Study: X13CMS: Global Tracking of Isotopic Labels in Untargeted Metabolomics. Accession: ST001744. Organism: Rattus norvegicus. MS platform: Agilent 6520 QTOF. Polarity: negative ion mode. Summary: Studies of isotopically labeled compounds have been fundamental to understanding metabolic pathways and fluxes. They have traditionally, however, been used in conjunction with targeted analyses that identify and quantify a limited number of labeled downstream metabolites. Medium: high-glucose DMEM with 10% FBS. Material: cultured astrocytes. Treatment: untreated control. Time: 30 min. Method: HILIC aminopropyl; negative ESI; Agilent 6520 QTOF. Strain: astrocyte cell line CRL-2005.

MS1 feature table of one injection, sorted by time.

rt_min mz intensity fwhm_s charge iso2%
21.56 530.611 2.5e3 47 - -
21.57 787.473 4.4e3 86 - -
21.57 559.591 3.5e3 78 - -
21.57 784.510 3.1e3 76 - -
21.59 212.838 1.3e4 111 - -
21.59 390.707 3.7e3 93 - -
21.59 795.440 3.5e3 10 - -
21.60 532.607 3.4e3 37 - -
21.60 214.835 3.3e3 104 - -
21.60 497.674 3.1e3 82 - -
21.60 786.506 3.0e3 60 - -
21.60 495.677 2.5e3 64 - -
21.62 531.608 3.4e3 43 - -
21.62 563.584 2.6e3 79 - -
21.64 789.468 5.9e3 71 - -
21.65 154.880 1.4e4 112 - -
21.68 499.666 2.5e3 55 - -
21.70 102.956 3.6e3 153 - -
21.71 568.576 2.4e3 90 - -
21.79 812.390 5.9e3 15 - -
21.79 806.403 2.8e3 18 - -
21.81 808.397 5.0e3 16 - -
21.81 694.476 2.4e3 17 1 80
21.82 578.558 9.1e3 17 - -
21.82 520.600 9.0e3 19 - -
21.82 810.394 6.5e3 14 - -
21.82 574.564 6.4e3 20 - -
21.82 814.389 4.1e3 18 - -
21.84 518.603 1.1e4 20 - -
21.84 580.554 5.4e3 18 - -
21.84 582.551 2.7e3 17 - -
21.84 638.514 2.5e3 13 - -
21.85 522.596 4.6e3 22 - -
21.85 634.520 3.8e3 16 1 106
21.85 816.390 2.5e3 11 - -
21.87 576.562 9.5e3 17 1 -
21.87 464.639 3.4e3 20 - -
21.87 514.608 3.0e3 21 - -
21.87 269.977 2.5e3 45 - -
21.89 460.645 1.0e4 22 - -
21.89 828.365 5.2e3 16 - -
21.89 830.367 3.3e3 16 - -
21.90 458.648 8.7e3 22 - -
21.90 516.606 8.0e3 20 - -
21.90 402.686 7.5e3 25 - -
21.90 400.689 7.3e3 25 - -
21.90 826.368 5.2e3 17 - -
21.90 346.726 3.8e3 36 - -
21.90 398.692 3.2e3 23 - -
21.92 342.731 9.0e3 36 - -
21.92 462.641 7.1e3 22 - -
21.92 824.372 3.7e3 18 - -
21.92 650.493 3.4e3 16 - -
21.93 404.683 5.5e3 20 - -
21.93 596.529 4.6e3 25 - -
21.93 456.650 3.5e3 22 - -
21.93 846.340 3.0e3 23 - -
21.95 344.728 8.0e3 32 - -
21.95 842.341 4.0e3 22 - -
21.95 214.028 2.7e3 17 - -
21.95 710.446 2.4e3 16 - -
21.96 592.535 8.4e3 22 - -
21.96 594.532 7.1e3 23 - -
21.96 652.490 3.5e3 19 1 71
21.98 474.622 7.0e3 34 - -
21.98 340.734 4.9e3 31 - -
21.98 844.339 3.9e3 20 - -
21.98 538.572 3.8e3 28 - -
21.98 840.347 3.7e3 19 - -
21.99 590.538 5.3e3 24 - -
22.01 476.619 8.4e3 35 - -
22.01 534.577 8.3e3 28 - -
22.01 532.580 6.4e3 25 - -
22.01 478.615 6.1e3 38 - -
22.01 666.468 3.0e3 28 - -
22.01 414.666 2.8e3 49 - -
22.03 536.574 6.7e3 26 - -
22.03 606.512 4.7e3 34 - -
22.03 668.464 4.0e3 29 - -
22.03 472.624 2.6e3 40 - -
22.03 670.464 2.4e3 14 - -
22.04 416.663 6.6e3 50 - -
22.04 860.313 3.7e3 27 - -
22.07 608.509 6.9e3 35 - -
22.09 610.506 6.4e3 35 - -
22.09 420.658 4.4e3 50 - -
22.09 858.315 4.0e3 26 - -
22.09 862.315 2.7e3 23 - -
22.10 554.546 3.6e3 45 - -
22.10 682.443 3.2e3 34 - -
22.10 480.612 3.0e3 35 - -
22.12 164.037 1.2e4 73 - -
22.12 550.551 7.3e3 44 - -
22.12 552.548 6.2e3 50 - -
22.12 288.767 6.1e3 62 - -
22.12 548.554 5.3e3 42 - -
22.12 856.321 2.8e3 28 - -
22.14 418.660 7.2e3 48 - -
22.14 612.503 4.0e3 41 - -
22.14 872.293 3.0e3 29 - -
22.15 686.436 2.5e3 46 - -
22.17 200.014 3.0e3 68 - -
22.17 488.598 2.5e3 60 - -
22.17 878.287 2.5e3 39 - -
22.17 742.398 2.4e3 33 - -
22.18 358.705 7.7e3 64 - -
22.18 624.484 5.9e3 61 - -
22.18 874.289 3.5e3 31 - -
22.18 684.439 3.4e3 38 - -
22.18 194.047 2.4e3 73 - -
22.20 626.480 6.5e3 48 - -
22.20 494.590 6.0e3 60 - -
22.20 362.699 3.6e3 61 - -
22.20 892.261 3.1e3 42 - -
22.21 492.592 7.8e3 61 - -
22.21 568.522 5.9e3 56 - -
22.21 628.478 4.4e3 53 - -
22.21 356.708 3.4e3 62 - -
22.21 876.285 3.3e3 31 - -
22.23 490.595 6.1e3 60 - -
22.25 702.413 2.6e3 54 - -
22.26 155.063 8.7e3 77 - -
22.28 360.702 6.5e3 64 - -
22.28 700.413 3.1e3 49 - -
22.28 890.263 2.8e3 48 - -
22.28 430.640 2.7e3 57 - -
22.28 758.370 2.5e3 39 - -
22.29 228.812 5.5e3 66 - -
22.29 906.238 2.5e3 51 - -
22.31 291.206 2.9e3 13 - -
22.32 226.815 9.4e3 68 - -
22.34 566.525 6.8e3 56 - -
22.34 190.037 6.7e3 78 - -
22.34 432.637 6.4e3 57 - -
22.34 496.587 3.1e3 58 - -
22.35 224.818 7.0e3 66 - -
22.35 570.521 3.4e3 52 - -
22.35 698.417 2.9e3 53 - -
22.35 894.262 2.5e3 47 - -
22.37 170.854 4.5e3 63 - -
22.37 622.487 4.1e3 48 - -
22.43 640.458 5.3e3 53 - -
22.43 638.463 3.1e3 52 - -
22.43 908.234 2.5e3 52 - -
22.45 644.453 3.5e3 53 - -
22.46 434.634 6.7e3 59 - -
22.46 436.631 4.8e3 56 - -
22.48 642.455 5.0e3 53 - -
22.50 582.500 5.6e3 50 - -
22.50 564.529 4.5e3 54 - -
22.51 132.946 9.0e3 61 - -
22.51 376.676 5.8e3 52 - -
22.51 378.673 3.5e3 52 - -
22.53 304.741 5.8e3 59 - -
22.53 70.946 2.6e3 77 - -
22.54 166.859 1.1e4 64 - -
22.56 298.750 1.1e4 61 - -
22.56 156.990 8.3e3 60 - -
22.56 508.567 7.8e3 53 - -
22.56 716.390 2.7e3 44 - -
22.57 302.744 1.4e4 61 - -
22.59 510.563 6.2e3 51 - -
22.59 586.495 3.0e3 51 - -
22.59 660.428 2.7e3 44 - -
22.60 320.715 4.6e3 46 - -
22.60 293.141 2.9e3 58 - -
22.62 318.718 1.0e4 47 - -
22.62 372.682 3.2e3 51 - -
22.64 584.496 5.3e3 49 - -
22.64 134.942 3.8e3 58 - -
22.64 512.562 3.1e3 51 - -
22.65 356.117 3.9e3 96 - -
22.65 291.207 2.9e3 171 - -
22.65 468.579 2.7e3 39 - -
22.65 504.573 2.5e3 44 - -
22.67 328.115 1.2e4 49 1 39
22.67 506.569 5.5e3 52 - -
22.67 214.044 5.1e3 26 - -
22.67 205.117 4.5e3 53 - -
22.67 87.972 4.1e3 83 - -
22.67 580.504 3.7e3 39 - -
22.68 316.721 1.3e4 49 - -
22.68 374.679 6.1e3 54 - -
22.68 130.086 5.3e3 59 - -
22.68 372.092 2.5e3 32 - -
22.68 674.407 2.5e3 35 - -
22.68 596.482 2.5e3 17 - -
22.73 242.788 8.0e3 50 - -
22.73 450.608 6.0e3 50 - -
22.73 140.975 4.9e3 76 - -
22.73 522.546 4.3e3 45 - -
22.73 392.650 4.1e3 42 - -
22.75 654.441 2.5e3 42 - -
22.76 390.653 4.5e3 39 - -
22.76 528.537 2.6e3 42 - -
22.78 142.972 5.2e3 76 - -
22.78 542.514 2.5e3 32 - -
22.79 448.611 5.5e3 48 - -
22.79 258.763 5.2e3 38 - -
22.79 526.538 4.6e3 42 - -
22.79 466.582 4.3e3 38 - -
22.79 260.760 3.3e3 38 - -
22.79 600.471 3.2e3 35 - -
22.79 89.969 2.9e3 74 - -
22.81 182.833 9.6e3 48 - -
22.81 314.723 7.3e3 48 - -
22.81 464.587 3.4e3 38 - -
22.82 168.856 1.1e4 65 - -
22.82 524.541 5.6e3 44 - -
22.82 332.695 5.1e3 36 - -
22.82 160.060 3.4e3 13 - -
22.82 319.238 2.5e3 41 - -
22.84 244.786 4.3e3 50 - -
22.84 72.943 4.1e3 84 - -
22.85 184.830 1.1e4 47 - -
22.85 598.478 3.8e3 40 - -
22.85 172.957 2.9e3 51 - -
22.87 186.828 4.8e3 44 - -
22.87 256.765 3.5e3 38 - -
22.89 334.692 4.6e3 37 - -
22.89 330.698 2.7e3 32 - -
22.90 452.605 4.4e3 46 - -
22.90 540.518 3.0e3 28 - -
22.92 128.034 9.4e3 25 - -
22.92 96.967 4.5e3 52 - -
22.93 783.238 7.3e3 52 - -
22.93 189.037 2.7e3 61 - -
22.96 332.142 1.4e4 7 - -
22.96 368.118 7.2e3 5 - -
22.96 240.791 5.5e3 52 - -
23.03 87.009 1.3e4 9 - -
23.03 212.019 8.3e3 12 - -
23.04 258.995 1.1e4 7 - -
23.06 313.049 1.3e4 6 - -
23.06 219.009 8.4e3 5 - -
23.06 329.023 7.3e3 5 - -
23.09 103.039 1.2e4 33 - -
23.09 266.074 8.1e3 22 - -
23.10 269.085 6.2e3 19 - -
23.15 118.966 6.7e3 25 - -
23.15 132.946 6.6e3 22 - -
23.15 134.942 2.9e3 19 - -
23.15 36.967 2.8e3 34 - -
23.17 315.108 4.8e3 20 - -
23.17 320.999 3.0e3 6 - -
23.17 305.007 2.4e3 11 - -
23.18 224.991 5.5e3 7 - -
23.18 306.984 5.1e3 22 - -
23.20 285.115 8.9e3 27 - -
23.20 158.990 5.3e3 27 - -
23.20 129.009 3.3e3 5 - -
23.20 291.007 3.1e3 20 - -
23.20 300.110 2.7e3 22 - -
23.21 209.002 6.2e3 27 - -
23.21 223.020 6.0e3 13 - -
23.21 155.063 2.7e3 49 - -
23.23 322.961 3.5e3 8 - -
23.25 128.004 3.9e3 20 - -
23.25 320.993 2.7e3 8 - -
23.26 99.006 3.1e3 22 - -
23.26 390.944 2.8e3 21 - -
23.26 240.964 2.6e3 25 - -
23.28 247.035 7.1e3 41 - -
23.28 255.105 4.7e3 19 - -
23.28 215.048 3.1e3 22 - -
23.29 60.018 4.0e3 24 - -
23.31 231.062 9.4e3 30 - -
23.31 322.957 3.7e3 20 - -
23.32 249.033 3.7e3 48 - -
23.32 276.988 2.6e3 32 - -
23.34 233.058 3.2e3 29 - -
23.34 268.915 2.6e3 18 - -
23.36 131.082 7.3e3 52 - -
23.37 155.000 4.4e3 45 - -
23.39 292.966 4.7e3 35 - -
23.39 144.973 4.4e3 48 - -
23.40 308.945 3.6e3 44 - -
23.43 212.012 2.9e3 7 - -
23.43 315.022 2.8e3 40 - -
23.45 326.122 3.9e3 38 - -
23.45 262.973 3.7e3 45 - -
23.46 194.986 5.5e3 47 - -
23.50 332.142 8.1e3 41 1 -
23.50 325.050 5.2e3 56 - -
23.50 210.960 4.3e3 50 - -
23.53 104.953 1.2e4 63 - -
23.56 120.927 5.9e3 61 - -
23.56 294.921 4.2e3 51 - -
23.59 310.889 2.6e3 16 - -
23.62 278.946 5.3e3 54 - -
23.62 309.077 3.7e3 56 - -
23.64 137.034 1.2e4 49 - -
23.67 222.048 6.4e3 62 - -
23.67 409.011 2.9e3 56 - -
23.70 118.930 1.3e4 61 - -
23.71 346.932 3.0e3 48 - -
23.73 354.848 2.6e3 15 - -
23.76 254.905 5.2e3 53 - -
23.76 362.907 3.6e3 42 - -
23.76 378.880 2.7e3 18 - -
23.78 238.022 2.9e3 61 - -
23.78 272.876 2.4e3 45 - -
23.82 301.235 3.0e3 84 - -
23.82 238.930 2.9e3 56 - -
23.82 354.843 2.8e3 26 - -
23.84 393.037 3.1e3 53 - -
23.84 341.024 2.6e3 57 - -
23.86 84.991 5.1e3 68 - -
23.86 236.938 3.2e3 43 - -
23.86 322.893 3.1e3 42 - -
23.86 46.002 2.7e3 53 - -
23.86 256.903 2.6e3 35 - -
23.93 130.958 6.6e3 46 - -
23.95 189.039 9.9e3 45 - -
23.95 270.880 4.4e3 47 - -
23.95 338.867 3.8e3 31 - -
23.95 262.973 2.9e3 24 - -
23.95 129.962 2.5e3 38 - -
23.96 196.946 1.0e4 44 - -
23.96 252.913 2.9e3 27 - -
23.98 432.856 3.2e3 26 - -
24.00 364.870 5.3e3 38 - -
24.03 336.877 2.9e3 29 - -
24.03 516.820 2.5e3 37 - -
24.04 296.884 4.5e3 30 - -
24.04 212.921 3.7e3 39 - -
24.06 280.907 1.1e4 38 - -
24.07 264.933 1.4e4 39 - -
24.07 307.148 4.7e3 53 - -
24.07 320.899 3.2e3 40 - -
24.07 500.843 3.0e3 34 - -
24.09 348.894 7.4e3 36 - -
24.09 91.004 4.0e3 38 - -
24.11 302.062 1.3e4 17 - -
24.11 180.972 1.1e4 44 - -
24.11 248.959 8.8e3 41 - -
24.11 352.130 3.9e3 27 - -
24.11 416.881 3.3e3 36 - -
24.11 354.075 3.2e3 16 - -
24.12 370.050 5.6e3 16 - -
24.12 316.944 2.5e3 24 - -
24.12 386.022 2.4e3 15 - -
24.14 278.122 5.5e3 40 - -
24.14 332.919 5.3e3 39 1 -
24.14 191.101 4.0e3 35 - -
24.17 103.039 1.4e4 18 - -
24.17 284.142 1.2e4 41 - -
24.17 116.071 4.7e3 91 - -
24.17 368.104 3.7e3 29 - -
24.18 73.030 2.5e3 259 - -
24.20 313.168 1.0e4 74 - -
24.21 447.906 2.8e3 10 - -
24.23 347.969 6.3e3 12 - -
24.23 363.943 6.0e3 11 - -
24.23 431.931 3.9e3 11 - -
24.23 331.994 3.4e3 9 - -
24.23 301.968 2.8e3 10 - -
24.25 264.008 7.7e3 15 - -
24.25 279.982 7.0e3 12 - -
24.25 369.125 4.2e3 18 - -
24.25 295.957 3.1e3 9 - -
24.25 317.938 3.0e3 15 - -
24.25 385.101 2.8e3 15 - -
24.25 514.966 2.8e3 11 - -
24.25 415.956 2.8e3 10 - -
24.28 446.980 4.5e3 15 - -
24.28 218.003 3.4e3 20 - -
24.29 233.977 5.1e3 18 - -
24.29 431.004 4.8e3 16 - -
24.31 187.990 6.6e3 40 - -
24.31 361.983 3.4e3 15 - -
24.31 224.980 3.3e3 11 - -
24.31 377.960 2.9e3 13 - -
24.31 347.140 2.4e3 24 - -
24.32 144.975 3.4e3 66 - -
24.34 363.018 7.2e3 28 - -
24.34 464.192 2.5e3 8 - -
24.36 514.040 3.9e3 28 - -
24.36 435.166 2.5e3 33 - -
24.37 201.967 1.0e4 40 - -
24.37 293.998 5.0e3 36 - -
24.39 378.995 4.8e3 18 - -
24.39 203.964 4.5e3 38 - -
24.39 316.113 2.9e3 74 - -
24.40 302.144 5.2e3 33 - -
24.40 530.017 3.7e3 27 - -
24.40 542.999 2.7e3 30 - -
24.42 347.044 6.2e3 32 - -
24.42 256.022 5.3e3 45 - -
24.42 317.013 4.5e3 34 - -
24.42 445.020 4.3e3 31 - -
24.42 368.964 3.1e3 28 - -
24.43 278.024 5.1e3 38 - -
24.43 391.978 3.8e3 35 - -
24.43 324.126 3.8e3 47 - -
24.43 448.053 2.8e3 22 - -
24.45 240.047 1.4e4 43 - -
24.45 352.988 4.9e3 27 - -
24.45 612.016 2.4e3 23 - -
24.46 460.997 4.4e3 31 - -
